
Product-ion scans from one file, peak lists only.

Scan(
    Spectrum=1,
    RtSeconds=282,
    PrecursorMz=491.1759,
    mz_array=np.array([165.0553,137.0596,147.0510,293.1066,290.0100,109.0614,329.1219,381.0293,380.0267,491.1757,129.0531,309.1152,111.0398,183.0607,275.9894,83.0431,276.0173,166.0571,311.1147,85.0213,138.0577,81.0656,353.0310,275.0923,291.0042,455.1628,257.0839,257.0636,273.0976,255.0808,294.1078,239.0808,399.0361,363.0176,148.0543,91.0566]),
    intensity_array=np.array([100,82,40,36,31,26,22,20,20,19,19,18,18,17,15,15,15,14,13,13,13,12,10,8,8,8,8,8,8,8,8,7,7,7,7,6])
)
